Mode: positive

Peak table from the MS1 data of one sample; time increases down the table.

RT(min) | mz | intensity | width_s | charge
5.89 | 139.983 | 1.3e1 | 7 | -
5.90 | 139.042 | 4.2e1 | 3 | -
5.90 | 121.032 | 1.7e1 | 5 | -
5.93 | 1310.251 | 1.9e1 | 6 | -
5.93 | 158.005 | 1.7e1 | 5 | -
5.93 | 112.963 | 1.3e1 | 3 | -
5.94 | 358.147 | 2.1e1 | 4 | -
5.95 | 1137.312 | 2.2e1 | 4 | -
5.96 | 201.008 | 8.1e0 | 4 | -
5.97 | 154.995 | 2.2e1 | 4 | -
5.98 | 102.092 | 2.3e1 | 10 | -
5.99 | 128.952 | 5.5e1 | 10 | -
5.99 | 112.017 | 2.8e1 | 4 | 1
6.00 | 211.139 | 3.5e1 | 5 | -
6.01 | 111.521 | 8.8e0 | 9 | -
6.02 | 171.996 | 1.3e1 | 7 | -
6.04 | 100.509 | 1.5e1 | 20 | -
6.04 | 145.933 | 1.4e1 | 11 | -
6.05 | 117.962 | 9.3e0 | 10 | -
6.05 | 201.013 | 1.2e1 | 6 | -
6.07 | 660.217 | 2.0e1 | 4 | -
6.08 | 659.205 | 5.1e1 | 3 | -
6.08 | 527.195 | 1.0e1 | 3 | -
6.09 | 112.019 | 3.0e1 | 9 | -
6.10 | 671.190 | 2.4e1 | 5 | -
6.11 | 155.000 | 2.4e1 | 7 | -
6.11 | 761.201 | 1.5e1 | 6 | -
6.13 | 110.019 | 2.2e1 | 33 | -
6.14 | 114.975 | 1.2e1 | 20 | -
6.14 | 139.994 | 1.1e1 | 4 | -
6.15 | 111.981 | 2.6e1 | 3 | -
6.16 | 145.935 | 1.6e1 | 4 | -
6.18 | 115.968 | 2.0e1 | 3 | -
6.18 | 111.518 | 1.0e1 | 6 | -
6.18 | 143.959 | 1.0e1 | 5 | -
6.20 | 110.021 | 1.7e1 | 4 | -
6.21 | 186.958 | 4.7e1 | 7 | -
6.21 | 102.094 | 1.8e1 | 9 | -
6.23 | 185.984 | 9.5e0 | 4 | -
6.24 | 557.166 | 4.8e1 | 5 | 1
